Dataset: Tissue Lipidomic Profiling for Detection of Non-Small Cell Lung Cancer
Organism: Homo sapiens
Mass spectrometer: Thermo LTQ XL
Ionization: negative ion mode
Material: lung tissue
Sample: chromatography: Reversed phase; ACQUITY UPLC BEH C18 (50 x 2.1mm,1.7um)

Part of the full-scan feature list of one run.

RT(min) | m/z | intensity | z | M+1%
0.86 | 642.341 | 7.3e5 | - | -
0.86 | 831.396 | 6.1e5 | 1 | 81
0.86 | 222.149 | 4.7e5 | - | -
0.86 | 519.233 | 4.4e5 | - | -
0.86 | 584.241 | 4.0e5 | - | -
0.89 | 228.064 | 4.9e5 | - | -
0.89 | 724.395 | 4.7e5 | - | -
0.89 | 109.039 | 3.2e5 | - | -
0.89 | 585.331 | 2.5e5 | - | -
0.89 | 884.392 | 2.1e5 | - | -
0.92 | 266.176 | 8.4e5 | - | -
0.92 | 269.212 | 8.2e5 | 1 | 20
0.92 | 732.364 | 7.9e5 | 1 | 40
0.92 | 350.234 | 6.4e5 | - | -
0.92 | 215.128 | 2.9e5 | - | -
0.92 | 348.218 | 2.7e5 | - | -
0.92 | 141.127 | 2.2e5 | - | -
0.92 | 584.335 | 2.0e5 | - | -
0.94 | 362.237 | 6.3e5 | - | -
0.94 | 496.268 | 6.3e5 | - | -
0.94 | 504.274 | 5.9e5 | - | -
0.94 | 526.315 | 5.2e5 | - | -
0.94 | 877.443 | 3.9e5 | - | -
0.94 | 306.208 | 2.0e5 | - | -
0.94 | 559.304 | 1.7e5 | - | -
0.96 | 712.405 | 3.6e5 | 1 | 46
0.96 | 945.433 | 3.4e5 | - | -
0.96 | 438.263 | 2.1e5 | - | -
0.96 | 374.234 | 1.2e5 | - | -
0.98 | 381.232 | 8.0e5 | - | -
0.98 | 890.433 | 5.8e5 | 1 | 46
0.98 | 255.233 | 3.9e5 | - | -
0.98 | 388.252 | 3.5e5 | - | -
0.98 | 354.229 | 2.3e5 | - | -
0.98 | 841.387 | 2.0e5 | - | -
0.98 | 444.333 | 2.0e5 | - | -
0.98 | 829.385 | 1.5e5 | - | -
0.98 | 183.030 | 1.5e5 | - | -
0.98 | 611.145 | 1.3e5 | - | -
0.98 | 599.353 | 1.1e5 | - | -
0.98 | 591.350 | 9.2e4 | - | -
1.00 | 968.450 | 7.0e5 | 1 | 66
1.00 | 664.384 | 3.2e5 | - | -
1.00 | 923.428 | 1.8e5 | - | -
1.00 | 694.396 | 1.7e5 | - | -
1.00 | 622.337 | 1.4e5 | - | -
1.00 | 182.046 | 9.5e4 | - | -
1.03 | 280.192 | 8.9e5 | 1 | 17
1.03 | 534.309 | 5.3e5 | - | -
1.03 | 244.155 | 5.2e5 | - | -
1.03 | 917.454 | 4.1e5 | 1 | 58
1.03 | 425.258 | 3.9e5 | - | -
1.03 | 416.281 | 2.3e5 | - | -
1.03 | 209.046 | 1.8e5 | - | -
1.03 | 392.263 | 1.8e5 | - | -
1.03 | 720.410 | 1.3e5 | - | -
1.07 | 139.112 | 6.4e5 | - | -
1.07 | 575.295 | 5.4e5 | 1 | 49
1.07 | 292.192 | 5.0e5 | - | -
1.07 | 585.306 | 4.5e5 | 1 | 33
1.07 | 608.320 | 4.5e5 | - | -
1.07 | 460.284 | 4.3e5 | - | -
1.07 | 624.351 | 3.9e5 | - | -
1.07 | 818.390 | 3.2e5 | - | -
1.07 | 592.301 | 2.4e5 | - | -
1.07 | 391.225 | 2.3e5 | - | -
1.07 | 469.284 | 2.1e5 | - | -
1.07 | 680.379 | 1.8e5 | - | -
1.07 | 375.265 | 1.7e5 | - | -
1.07 | 650.368 | 1.7e5 | - | -
1.07 | 281.249 | 1.6e5 | - | -
1.07 | 106.040 | 1.6e5 | - | -
1.07 | 149.035 | 1.5e5 | - | -
1.07 | 401.281 | 1.4e5 | - | -
1.07 | 851.410 | 1.4e5 | - | -
1.07 | 250.181 | 1.3e5 | - | -
1.07 | 239.016 | 1.3e5 | - | -
1.07 | 688.384 | 1.2e5 | - | -
1.07 | 776.436 | 9.9e4 | - | -
1.10 | 638.367 | 6.3e5 | 1 | 40
1.10 | 584.357 | 4.7e5 | - | -
1.10 | 1035.665 | 4.4e5 | - | -
1.10 | 592.326 | 3.1e5 | - | -
1.10 | 653.407 | 2.6e5 | - | -
1.10 | 376.286 | 2.3e5 | - | -
1.10 | 118.040 | 1.8e5 | - | -
1.10 | 874.473 | 1.6e5 | - | -
1.10 | 409.236 | 1.5e5 | - | -
1.13 | 771.395 | 4.7e5 | 1 | 49
1.13 | 947.612 | 4.2e5 | - | -
1.13 | 594.342 | 3.7e5 | - | -
1.13 | 973.628 | 3.1e5 | - | -
1.13 | 655.422 | 2.4e5 | - | -
1.13 | 769.376 | 2.2e5 | - | -
1.13 | 144.056 | 2.0e5 | - | -
1.13 | 417.242 | 1.7e5 | - | -
1.13 | 690.399 | 1.7e5 | - | -
1.13 | 931.580 | 1.6e5 | - | -
1.13 | 650.404 | 1.5e5 | - | -
1.13 | 520.266 | 1.4e5 | - | -
1.13 | 662.368 | 1.4e5 | - | -
1.13 | 632.357 | 1.2e5 | - | -
1.13 | 342.113 | 1.2e5 | - | -
1.13 | 207.050 | 1.1e5 | - | -
1.16 | 865.423 | 3.2e5 | 1 | 58
1.16 | 634.375 | 3.0e5 | - | -
1.16 | 953.488 | 1.8e5 | 1 | 65
1.16 | 794.398 | 1.8e5 | - | -
1.16 | 702.399 | 1.4e5 | - | -
1.16 | 120.019 | 1.3e5 | - | -
1.16 | 455.102 | 9.5e4 | - | -
1.18 | 506.289 | 3.6e5 | - | -
1.18 | 592.363 | 3.2e5 | - | -
1.18 | 664.420 | 3.2e5 | - | -
1.18 | 141.127 | 2.6e5 | - | -
1.18 | 606.342 | 2.6e5 | - | -
1.18 | 666.399 | 2.2e5 | - | -
1.18 | 536.299 | 2.0e5 | - | -
1.18 | 877.473 | 1.9e5 | 1 | 76
1.18 | 760.397 | 1.8e5 | - | -
1.18 | 346.239 | 1.4e5 | - | -
1.20 | 524.335 | 6.8e5 | 1 | 37
1.20 | 713.353 | 4.0e5 | 1 | 37
1.20 | 753.384 | 2.7e5 | - | -
1.20 | 570.356 | 2.7e5 | - | -
1.20 | 231.031 | 2.5e5 | - | -
1.20 | 417.279 | 2.3e5 | - | -
1.20 | 136.050 | 1.8e5 | - | -
1.20 | 445.271 | 1.8e5 | - | -
1.20 | 123.901 | 1.7e5 | - | -
1.20 | 324.083 | 1.3e5 | - | -
1.20 | 223.062 | 1.1e5 | - | -
1.20 | 159.066 | 1.1e5 | - | -
1.20 | 147.029 | 1.0e5 | - | -
1.22 | 423.233 | 8.5e5 | 1 | 20
1.22 | 510.281 | 8.5e5 | 1 | 25
1.22 | 710.380 | 8.1e5 | 1 | 47
1.22 | 684.365 | 6.1e5 | 1 | 34
1.22 | 814.424 | 4.6e5 | 1 | 41
1.22 | 704.417 | 4.1e5 | 1 | 39
1.22 | 766.388 | 3.7e5 | - | -
1.22 | 539.236 | 2.8e5 | - | -
1.22 | 861.444 | 2.7e5 | 1 | 56
1.22 | 402.302 | 2.5e5 | - | -
1.22 | 640.361 | 2.5e5 | - | -
1.22 | 417.313 | 2.5e5 | - | -
1.22 | 485.261 | 2.4e5 | - | -
1.22 | 703.394 | 2.3e5 | - | -
1.22 | 1030.518 | 2.2e5 | - | -
1.22 | 835.428 | 2.2e5 | - | -
1.22 | 393.242 | 2.1e5 | - | -
1.22 | 136.862 | 2.0e5 | - | -
1.22 | 320.223 | 1.8e5 | - | -
1.22 | 740.392 | 1.8e5 | - | -
1.22 | 320.063 | 1.8e5 | - | -
1.22 | 163.907 | 1.7e5 | - | -
1.22 | 937.492 | 1.7e5 | - | -
1.22 | 611.294 | 1.5e5 | - | -
1.22 | 683.342 | 1.3e5 | - | -
1.22 | 638.331 | 1.3e5 | - | -
1.22 | 831.307 | 1.3e5 | - | -
1.22 | 164.046 | 1.1e5 | - | -
1.22 | 620.394 | 1.1e5 | - | -
1.22 | 843.486 | 9.4e4 | - | -
1.24 | 483.262 | 6.6e5 | - | -
1.24 | 885.442 | 6.6e5 | 1 | 48
1.24 | 325.185 | 6.2e5 | - | -
1.24 | 554.346 | 5.2e5 | 1 | 40
1.24 | 598.353 | 4.8e5 | - | -
1.24 | 538.314 | 4.8e5 | 1 | 40
1.24 | 449.248 | 4.7e5 | - | -
1.24 | 919.468 | 4.7e5 | 1 | 53
1.24 | 481.354 | 3.7e5 | - | -
1.24 | 887.456 | 3.2e5 | - | -
1.24 | 472.274 | 2.9e5 | - | -
1.24 | 856.434 | 2.7e5 | - | -
1.24 | 520.304 | 2.6e5 | - | -
1.24 | 328.228 | 2.3e5 | - | -
1.24 | 487.282 | 2.2e5 | - | -
1.24 | 764.373 | 2.1e5 | - | -
1.24 | 378.265 | 1.9e5 | - | -
1.24 | 680.415 | 1.8e5 | - | -
1.24 | 1047.517 | 1.8e5 | - | -
1.24 | 589.336 | 1.5e5 | - | -
1.24 | 755.389 | 1.3e5 | - | -
1.24 | 221.046 | 1.2e5 | - | -
1.27 | 115.002 | 8.8e5 | - | -
1.27 | 431.328 | 8.5e5 | 1 | 25
1.27 | 697.358 | 8.4e5 | 1 | 29
1.27 | 265.148 | 8.1e5 | - | -
1.27 | 409.273 | 8.1e5 | - | -
1.27 | 526.352 | 6.5e5 | 1 | 24
1.27 | 365.237 | 6.0e5 | - | -
1.27 | 352.213 | 5.9e5 | 1 | 25
1.27 | 504.311 | 4.7e5 | - | -
1.27 | 293.069 | 4.1e5 | - | -
1.27 | 278.140 | 3.1e5 | - | -
1.27 | 616.363 | 3.0e5 | - | -
1.27 | 1043.512 | 2.8e5 | 1 | 55
1.27 | 401.246 | 2.5e5 | - | -
